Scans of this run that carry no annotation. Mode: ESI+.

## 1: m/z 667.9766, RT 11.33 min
117.092;84.0, 133.086;73.6, 233.174;100.0, 371.243;97.9, 429.283;75.7, 487.317;84.0, 666.431;81.2

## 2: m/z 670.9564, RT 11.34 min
668.760;5.1, 669.448;7.0, 670.955;100.0

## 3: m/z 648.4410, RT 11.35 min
117.090;4.4, 171.171;3.4, 639.378;2.3, 645.489;60.7, 646.493;42.4, 648.442;100.0

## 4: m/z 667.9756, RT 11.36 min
117.092;100.0, 133.085;93.8, 171.170;78.3, 429.280;95.0

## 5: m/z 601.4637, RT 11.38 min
599.454;1.4, 601.465;100.0

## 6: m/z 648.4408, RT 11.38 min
133.087;2.8, 171.176;3.5, 645.490;20.6, 646.492;7.1, 646.925;3.9, 648.441;100.0

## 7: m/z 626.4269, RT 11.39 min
171.177;4.0, 429.284;3.2, 626.428;100.0

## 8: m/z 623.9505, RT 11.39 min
113.133;67.5, 133.085;76.9, 171.175;100.0, 233.174;80.0, 429.289;68.8, 621.405;91.2

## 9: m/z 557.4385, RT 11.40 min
555.422;0.7, 557.439;100.0

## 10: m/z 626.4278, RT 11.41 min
171.177;6.7, 595.373;3.5, 623.522;3.1, 624.748;3.8, 626.429;100.0

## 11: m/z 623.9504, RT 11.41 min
117.094;83.9, 233.183;85.3, 283.267;73.8, 305.163;73.1, 488.330;86.6, 595.373;100.0

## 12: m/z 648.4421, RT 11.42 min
645.487;14.0, 646.489;7.1, 646.927;6.0, 648.442;100.0

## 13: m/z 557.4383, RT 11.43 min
555.425;2.8, 557.437;100.0

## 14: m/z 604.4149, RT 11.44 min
601.464;14.8, 602.467;8.7, 604.415;100.0

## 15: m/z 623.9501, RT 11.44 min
117.094;100.0, 363.197;83.8

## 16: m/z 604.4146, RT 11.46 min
601.464;6.1, 602.471;4.9, 604.413;100.0

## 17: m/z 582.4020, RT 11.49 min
429.283;4.4, 582.402;100.0

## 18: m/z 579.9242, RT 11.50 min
117.095;99.1, 171.173;100.0

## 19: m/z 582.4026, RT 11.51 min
581.380;13.3, 581.885;8.9, 582.403;100.0

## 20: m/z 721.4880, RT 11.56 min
720.482;12.2, 720.986;13.1, 721.490;100.0

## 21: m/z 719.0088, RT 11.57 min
117.092;100.0

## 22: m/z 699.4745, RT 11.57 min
171.177;5.4, 697.956;5.6, 699.474;100.0

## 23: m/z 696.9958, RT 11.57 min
117.093;76.8, 171.174;55.8, 429.278;100.0

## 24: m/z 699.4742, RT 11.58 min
171.174;4.2, 699.475;100.0

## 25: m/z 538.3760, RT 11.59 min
535.335;5.5, 538.376;100.0

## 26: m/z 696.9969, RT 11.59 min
117.090;100.0, 171.174;72.3, 175.133;68.6, 425.310;55.9

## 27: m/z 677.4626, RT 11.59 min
429.279;5.1, 677.460;100.0

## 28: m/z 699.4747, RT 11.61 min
117.090;5.1, 487.333;5.2, 683.431;4.6, 697.953;8.1, 699.475;100.0

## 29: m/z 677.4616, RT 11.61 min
283.258;4.1, 674.773;3.9, 675.102;3.4, 677.463;100.0

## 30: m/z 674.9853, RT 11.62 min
171.176;100.0, 639.397;88.4

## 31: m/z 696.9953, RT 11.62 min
113.136;72.3, 117.096;97.4, 171.177;100.0, 283.264;67.7

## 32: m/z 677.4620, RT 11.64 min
171.173;6.9, 233.177;3.8, 674.781;3.7, 677.464;100.0

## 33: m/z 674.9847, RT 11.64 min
283.266;92.1, 581.343;100.0

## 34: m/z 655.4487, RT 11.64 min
654.440;10.1, 654.952;6.3, 655.448;100.0

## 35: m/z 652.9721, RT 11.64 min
117.093;61.8, 171.176;90.7, 229.216;100.0, 283.264;88.2, 297.278;93.6, 363.199;53.4, 429.280;70.6

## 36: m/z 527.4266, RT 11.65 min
525.413;5.3, 527.426;100.0

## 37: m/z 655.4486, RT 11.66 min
171.175;3.4, 229.220;4.2, 371.237;3.4, 421.232;3.2, 487.327;4.2, 655.448;100.0

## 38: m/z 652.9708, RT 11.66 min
117.092;99.1, 171.176;100.0, 175.132;51.4, 233.178;52.3, 363.197;61.0

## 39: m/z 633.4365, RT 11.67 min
631.425;4.6, 633.434;100.0

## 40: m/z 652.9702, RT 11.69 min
175.133;91.6, 229.215;80.1, 233.173;100.0, 283.257;72.9

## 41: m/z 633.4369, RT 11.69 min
632.431;13.0, 632.936;7.7, 633.434;100.0, 633.936;92.2

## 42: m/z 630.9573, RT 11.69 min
117.092;86.9, 133.088;55.9, 229.216;50.7, 233.177;54.0, 629.419;100.0

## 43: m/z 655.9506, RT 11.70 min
213.169;6.9, 654.440;14.0, 655.950;100.0

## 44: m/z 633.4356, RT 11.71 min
133.089;2.8, 171.177;2.9, 631.416;2.7, 633.435;100.0

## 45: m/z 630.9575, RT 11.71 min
117.090;100.0, 283.260;75.0, 367.283;74.3, 371.241;79.9

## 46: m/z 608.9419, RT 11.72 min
117.090;100.0, 171.144;77.7

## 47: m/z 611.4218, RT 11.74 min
610.407;4.4, 611.419;100.0

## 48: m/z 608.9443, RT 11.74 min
487.309;100.0

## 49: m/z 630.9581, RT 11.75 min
629.481;100.0, 631.073;81.6

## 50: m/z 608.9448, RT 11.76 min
117.094;95.7, 171.138;100.0

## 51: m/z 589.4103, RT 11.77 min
113.132;4.6, 587.895;4.5, 589.411;100.0

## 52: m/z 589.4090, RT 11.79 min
171.177;3.6, 589.409;100.0

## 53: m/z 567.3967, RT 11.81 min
566.386;4.9, 566.893;5.6, 567.395;100.0

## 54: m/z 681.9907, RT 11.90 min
175.132;100.0, 229.216;89.3, 233.175;73.8

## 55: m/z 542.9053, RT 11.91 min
229.213;100.0

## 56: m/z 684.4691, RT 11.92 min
171.176;5.3, 684.468;100.0

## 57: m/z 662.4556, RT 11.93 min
661.445;28.9, 661.950;11.6, 662.456;100.0

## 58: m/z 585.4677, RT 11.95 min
583.455;17.2, 585.469;100.0

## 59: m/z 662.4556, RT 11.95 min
661.436;12.3, 661.955;9.2, 662.456;100.0

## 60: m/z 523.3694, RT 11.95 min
171.139;10.7, 523.368;100.0

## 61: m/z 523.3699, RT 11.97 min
522.364;10.4, 522.859;5.8, 523.370;100.0, 523.870;63.5

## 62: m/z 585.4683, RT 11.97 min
583.454;31.2, 585.468;100.0

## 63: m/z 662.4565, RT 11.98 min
171.173;9.6, 662.457;100.0

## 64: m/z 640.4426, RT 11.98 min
639.430;13.2, 639.937;11.7, 640.439;100.0

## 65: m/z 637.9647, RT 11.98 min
283.262;100.0

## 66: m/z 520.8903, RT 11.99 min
171.138;100.0

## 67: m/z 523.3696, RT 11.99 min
171.139;3.0, 523.371;100.0

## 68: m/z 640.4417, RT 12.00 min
639.429;12.0, 639.933;9.0, 640.317;4.4, 640.444;100.0

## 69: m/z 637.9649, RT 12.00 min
117.092;100.0, 297.283;78.3

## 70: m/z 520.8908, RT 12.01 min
171.138;100.0, 425.321;81.7

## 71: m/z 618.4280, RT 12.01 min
617.426;16.6, 617.918;5.2, 618.429;100.0

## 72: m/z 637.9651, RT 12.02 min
117.093;100.0, 283.257;92.6

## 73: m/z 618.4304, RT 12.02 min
287.260;5.3, 371.242;7.4, 618.432;100.0

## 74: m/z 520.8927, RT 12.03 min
117.091;100.0

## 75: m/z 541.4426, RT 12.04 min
383.330;5.5, 539.430;13.4, 541.442;100.0

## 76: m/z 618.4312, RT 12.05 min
429.278;4.6, 618.432;100.0

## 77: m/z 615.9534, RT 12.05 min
117.093;100.0, 171.175;82.3, 175.131;83.7

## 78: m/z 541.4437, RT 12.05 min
383.322;3.2, 539.426;14.4, 541.443;100.0

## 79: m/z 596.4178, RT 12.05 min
595.410;7.2, 595.466;7.6, 596.415;100.0

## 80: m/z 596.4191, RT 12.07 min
229.218;5.4, 594.395;4.6, 596.418;100.0

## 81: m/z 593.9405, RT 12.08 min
117.091;100.0

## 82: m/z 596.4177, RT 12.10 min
595.412;17.6, 595.905;5.1, 596.417;100.0

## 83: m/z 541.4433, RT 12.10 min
539.427;30.7, 541.443;100.0

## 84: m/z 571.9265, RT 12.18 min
283.261;100.0

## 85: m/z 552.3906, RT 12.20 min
551.385;17.8, 551.889;19.4, 552.390;100.0

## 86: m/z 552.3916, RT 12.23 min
551.383;21.4, 551.886;14.0, 552.392;100.0

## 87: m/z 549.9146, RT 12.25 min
279.077;25.1, 363.173;25.1, 419.234;100.0, 420.244;46.6

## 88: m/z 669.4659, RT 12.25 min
668.459;12.0, 668.951;13.8, 669.466;100.0

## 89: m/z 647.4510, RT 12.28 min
229.216;4.9, 644.518;11.4, 647.453;100.0

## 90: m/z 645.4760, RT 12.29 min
643.510;100.0

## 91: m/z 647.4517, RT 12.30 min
283.267;5.1, 645.469;7.7, 647.451;100.0

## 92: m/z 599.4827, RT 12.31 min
597.469;52.5, 599.482;100.0

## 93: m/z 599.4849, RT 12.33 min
597.470;34.7, 599.486;100.0

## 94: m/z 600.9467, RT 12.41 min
598.476;100.0

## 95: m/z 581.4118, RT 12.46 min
580.405;34.4, 580.904;21.1, 581.411;100.0

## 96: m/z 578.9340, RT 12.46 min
171.174;100.0

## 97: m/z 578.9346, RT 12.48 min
171.177;100.0

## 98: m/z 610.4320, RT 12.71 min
609.423;25.2, 609.923;22.4, 610.432;100.0

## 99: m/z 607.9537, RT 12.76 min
283.259;100.0

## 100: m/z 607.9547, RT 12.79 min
171.172;100.0

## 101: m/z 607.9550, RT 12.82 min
171.175;100.0

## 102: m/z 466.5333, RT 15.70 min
214.251;4.6, 466.533;100.0

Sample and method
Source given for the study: Homo sapiens
Instrument: maXis
Health: no asthma
Material: child mattress dust
Project: Mattress Dust
